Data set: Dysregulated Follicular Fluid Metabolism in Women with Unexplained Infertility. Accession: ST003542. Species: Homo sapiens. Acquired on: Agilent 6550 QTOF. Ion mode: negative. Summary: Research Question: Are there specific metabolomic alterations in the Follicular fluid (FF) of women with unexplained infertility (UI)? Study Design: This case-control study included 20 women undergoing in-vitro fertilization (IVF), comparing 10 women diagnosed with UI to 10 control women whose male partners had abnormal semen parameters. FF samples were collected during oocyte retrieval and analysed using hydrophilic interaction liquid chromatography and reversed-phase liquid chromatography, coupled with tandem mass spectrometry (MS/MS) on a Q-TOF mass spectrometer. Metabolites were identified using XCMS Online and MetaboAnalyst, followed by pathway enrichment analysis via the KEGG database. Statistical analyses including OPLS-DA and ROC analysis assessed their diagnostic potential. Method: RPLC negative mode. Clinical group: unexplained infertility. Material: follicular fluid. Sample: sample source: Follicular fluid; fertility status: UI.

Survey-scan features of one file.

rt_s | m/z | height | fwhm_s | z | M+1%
518 | 492.3021 | 2.8e3 | 39 | - | -
518 | 441.2545 | 2.7e3 | 54 | - | -
518 | 790.5482 | 2.1e3 | 19 | - | -
518 | 760.4683 | 1.9e3 | 23 | - | -
522 | 792.4756 | 4.9e3 | 34 | 1 | 42
522 | 633.0095 | 4.3e3 | 145 | - | -
522 | 641.0085 | 3.9e3 | 165 | - | -
522 | 643.0086 | 3.7e3 | 161 | - | -
522 | 635.0051 | 3.6e3 | 154 | - | -
522 | 454.2768 | 3.5e3 | 67 | - | -
522 | 250.9908 | 1.4e3 | 34 | - | -
525 | 766.5500 | 4.1e3 | 27 | 1 | 48
525 | 647.0098 | 4.0e3 | 119 | - | -
525 | 661.0110 | 3.8e3 | 162 | - | -
525 | 792.5650 | 3.4e3 | 30 | 1 | 45
525 | 675.0146 | 3.3e3 | 88 | - | -
525 | 569.2659 | 1.9e3 | 39 | - | -
525 | 816.5640 | 1.9e3 | 19 | - | -
525 | 333.2135 | 1.8e3 | 23 | - | -
525 | 225.2172 | 1.6e3 | 23 | - | -
530 | 619.0059 | 5.2e3 | 119 | - | -
530 | 691.0133 | 3.1e3 | 119 | - | -
530 | 667.0091 | 3.0e3 | 146 | - | -
530 | 277.2114 | 2.5e3 | 27 | - | -
530 | 312.2493 | 2.1e3 | 23 | - | -
530 | 457.3105 | 1.8e3 | 23 | - | -
530 | 830.4911 | 1.8e3 | 27 | - | -
533 | 689.0131 | 3.0e3 | 101 | - | -
533 | 321.1708 | 2.1e3 | 27 | - | -
533 | 224.0638 | 1.5e3 | 27 | - | -
537 | 605.0023 | 4.7e3 | 149 | - | -
537 | 637.0077 | 4.4e3 | 90 | - | -
537 | 651.0101 | 4.2e3 | 134 | - | -
537 | 631.0055 | 3.9e3 | 166 | - | -
537 | 353.1938 | 3.4e3 | 47 | - | -
537 | 693.0129 | 3.1e3 | 110 | - | -
537 | 430.9930 | 2.9e3 | 41 | - | -
537 | 689.0167 | 2.8e3 | 48 | - | -
541 | 383.2309 | 4.3e3 | 26 | - | -
541 | 677.0141 | 3.2e3 | 81 | - | -
541 | 671.0124 | 2.9e3 | 132 | - | -
541 | 365.2608 | 2.8e3 | 23 | - | -
541 | 442.0652 | 2.1e3 | 19 | - | -
541 | 385.2313 | 1.7e3 | 27 | - | -
541 | 570.3338 | 1.6e3 | 23 | - | -
541 | 315.0023 | 1.5e3 | 42 | - | -
544 | 711.0170 | 3.3e3 | 94 | - | -
544 | 842.5799 | 3.1e3 | 27 | - | -
544 | 685.0125 | 3.1e3 | 119 | - | -
544 | 774.5562 | 3.0e3 | 16 | - | -
544 | 713.0126 | 2.9e3 | 108 | - | -
544 | 999.6285 | 2.8e3 | 44 | - | -
544 | 818.5807 | 2.7e3 | 27 | - | -
544 | 359.2295 | 2.5e3 | 23 | - | -
544 | 759.4189 | 2.4e3 | 16 | - | -
544 | 438.2906 | 1.8e3 | 20 | - | -
548 | 637.0042 | 4.0e3 | 112 | - | -
548 | 803.4468 | 3.5e3 | 26 | - | -
548 | 697.0141 | 3.3e3 | 118 | - | -
548 | 709.0151 | 2.8e3 | 109 | - | -
548 | 410.9945 | 2.4e3 | 64 | - | -
548 | 435.2489 | 2.1e3 | 34 | - | -
553 | 832.5077 | 5.0e3 | 33 | - | -
553 | 794.5817 | 3.4e3 | 26 | - | -
553 | 936.6586 | 3.4e3 | 18 | - | -
553 | 280.9966 | 2.1e3 | 34 | - | -
555 | 669.0092 | 4.0e3 | 141 | - | -
555 | 665.0115 | 3.7e3 | 146 | - | -
555 | 679.0108 | 3.7e3 | 141 | - | -
555 | 701.0120 | 3.3e3 | 163 | - | -
555 | 563.3354 | 3.2e3 | 63 | - | -
555 | 743.0173 | 2.6e3 | 98 | - | -
555 | 849.4750 | 2.4e3 | 15 | - | -
555 | 373.2696 | 2.3e3 | 17 | - | -
555 | 820.5948 | 2.3e3 | 15 | - | -
555 | 440.0684 | 2.3e3 | 30 | - | -
555 | 335.2302 | 2.2e3 | 22 | - | -
555 | 386.2325 | 2.1e3 | 27 | - | -
560 | 112.9829 | 5.2e3 | 208 | - | -
560 | 891.5000 | 4.9e3 | 29 | 1 | 49
560 | 305.2435 | 4.9e3 | 36 | - | -
560 | 416.0690 | 4.6e3 | 21 | - | -
560 | 413.2984 | 4.1e3 | 44 | - | -
560 | 418.0656 | 4.1e3 | 21 | - | -
560 | 846.5225 | 4.0e3 | 29 | 1 | 66
560 | 643.2796 | 3.9e3 | 45 | 1 | 49
560 | 634.3271 | 3.7e3 | 33 | - | -
560 | 683.0119 | 3.7e3 | 122 | - | -
560 | 705.0151 | 2.6e3 | 85 | - | -
560 | 747.0206 | 2.6e3 | 83 | - | -
560 | 721.0168 | 2.5e3 | 120 | - | -
560 | 497.2891 | 2.5e3 | 29 | - | -
560 | 274.9905 | 2.0e3 | 147 | - | -
560 | 214.9899 | 2.0e3 | 183 | - | -
563 | 421.2214 | 3.3e3 | 33 | - | -
563 | 715.0146 | 2.9e3 | 108 | - | -
563 | 719.0127 | 2.9e3 | 132 | - | -
563 | 488.9981 | 2.8e3 | 36 | - | -
563 | 435.3065 | 2.8e3 | 44 | - | -
563 | 739.0226 | 2.7e3 | 68 | - | -
563 | 412.2801 | 2.6e3 | 26 | - | -
563 | 550.3461 | 2.5e3 | 17 | - | -
563 | 851.5018 | 2.4e3 | 17 | - | -
563 | 490.3256 | 2.2e3 | 14 | - | -
563 | 338.9910 | 2.2e3 | 30 | - | -
563 | 457.3457 | 2.1e3 | 14 | - | -
566 | 483.3619 | 4.8e3 | 51 | - | -
566 | 337.1989 | 3.8e3 | 37 | - | -
566 | 935.5236 | 3.6e3 | 24 | - | -
566 | 681.0084 | 3.4e3 | 160 | - | -
566 | 545.0030 | 3.0e3 | 90 | - | -
566 | 446.0807 | 2.9e3 | 22 | - | -
566 | 538.2646 | 2.9e3 | 14 | - | -
566 | 725.0170 | 2.7e3 | 101 | - | -
566 | 571.2838 | 2.6e3 | 36 | - | -
566 | 218.0278 | 2.5e3 | 29 | - | -
566 | 219.0231 | 2.4e3 | 37 | - | -
570 | 367.2582 | 5.1e3 | 30 | - | -
570 | 461.3203 | 4.6e3 | 51 | - | -
570 | 381.2751 | 3.3e3 | 22 | - | -
570 | 979.5501 | 3.0e3 | 22 | - | -
570 | 322.9937 | 2.8e3 | 44 | - | -
570 | 306.9874 | 2.5e3 | 192 | - | -
570 | 386.9933 | 2.4e3 | 60 | - | -
570 | 364.9927 | 2.1e3 | 40 | - | -
574 | 102.9540 | 3.8e3 | 121 | - | -
574 | 417.2972 | 3.6e3 | 26 | - | -
574 | 327.2850 | 2.8e3 | 33 | - | -
574 | 258.9928 | 2.0e3 | 56 | - | -
577 | 645.2965 | 4.0e3 | 40 | - | -
577 | 388.2479 | 2.6e3 | 30 | - | -
577 | 375.2849 | 2.5e3 | 18 | - | -
577 | 381.2275 | 2.4e3 | 19 | - | -
577 | 384.9952 | 2.3e3 | 33 | - | -
582 | 451.3366 | 4.4e3 | 30 | - | -
582 | 485.3779 | 4.4e3 | 29 | - | -
582 | 307.2590 | 4.2e3 | 15 | - | -
582 | 426.2988 | 3.7e3 | 19 | - | -
582 | 409.2311 | 3.5e3 | 75 | - | -
582 | 733.0155 | 2.9e3 | 125 | - | -
582 | 623.3103 | 2.6e3 | 29 | - | -
582 | 705.0076 | 2.6e3 | 40 | - | -
582 | 765.0176 | 2.5e3 | 124 | - | -
582 | 789.0191 | 2.4e3 | 54 | - | -
582 | 487.3322 | 2.3e3 | 27 | - | -
585 | 435.2442 | 2.9e3 | 25 | - | -
585 | 757.0193 | 2.7e3 | 89 | - | -
585 | 703.0129 | 2.7e3 | 156 | - | -
585 | 675.0056 | 2.7e3 | 90 | - | -
585 | 755.0171 | 2.3e3 | 165 | - | -
585 | 749.0179 | 2.3e3 | 87 | - | -
589 | 453.3534 | 3.6e3 | 22 | - | -
589 | 400.9954 | 3.4e3 | 121 | - | -
589 | 751.0102 | 3.3e3 | 80 | - | -
589 | 919.5343 | 3.1e3 | 15 | - | -
589 | 699.0113 | 3.0e3 | 118 | - | -
589 | 723.0169 | 2.8e3 | 118 | - | -
589 | 314.9880 | 2.7e3 | 99 | - | -
589 | 771.0155 | 2.7e3 | 26 | - | -
589 | 737.0144 | 2.6e3 | 155 | - | -
589 | 759.0173 | 2.5e3 | 129 | - | -
589 | 805.0159 | 2.5e3 | 22 | - | -
589 | 739.0091 | 2.5e3 | 61 | - | -
589 | 767.0182 | 2.4e3 | 83 | - | -
589 | 426.9944 | 2.3e3 | 132 | - | -
593 | 309.2751 | 4.3e3 | 30 | - | -
593 | 553.4034 | 3.9e3 | 29 | - | -
593 | 415.2213 | 3.7e3 | 29 | - | -
593 | 353.3008 | 3.4e3 | 18 | - | -
593 | 390.9919 | 3.4e3 | 147 | - | -
593 | 286.9891 | 3.1e3 | 309 | - | -
593 | 268.9901 | 2.9e3 | 170 | - | -
593 | 729.0137 | 2.9e3 | 96 | - | -
593 | 454.9975 | 2.7e3 | 79 | - | -
593 | 689.0047 | 2.5e3 | 58 | - | -
593 | 717.0140 | 2.5e3 | 116 | - | -
593 | 795.0167 | 2.4e3 | 23 | - | -
593 | 402.9924 | 2.4e3 | 62 | - | -
593 | 791.0217 | 2.3e3 | 70 | - | -
593 | 823.0201 | 2.3e3 | 22 | - | -
597 | 552.3037 | 3.6e3 | 57 | - | -
597 | 292.9830 | 3.0e3 | 113 | - | -
597 | 557.0030 | 2.8e3 | 65 | - | -
597 | 793.0200 | 2.7e3 | 74 | - | -
597 | 815.0143 | 2.7e3 | 44 | - | -
597 | 769.0163 | 2.7e3 | 113 | - | -
597 | 779.0184 | 2.6e3 | 92 | - | -
597 | 839.0166 | 2.6e3 | 29 | - | -
597 | 236.9897 | 2.6e3 | 236 | - | -
597 | 801.0119 | 2.5e3 | 53 | - | -
597 | 763.0158 | 2.5e3 | 77 | - | -
597 | 753.0086 | 2.3e3 | 32 | - | -
597 | 388.9954 | 2.3e3 | 44 | - | -
597 | 837.0130 | 2.2e3 | 45 | - | -
600 | 427.3718 | 4.8e3 | 18 | - | -
600 | 478.3673 | 3.7e3 | 14 | - | -
600 | 304.9881 | 3.3e3 | 65 | - | -
600 | 240.9869 | 3.0e3 | 296 | - | -
600 | 278.9869 | 2.9e3 | 104 | - | -
600 | 580.3907 | 2.9e3 | 18 | - | -
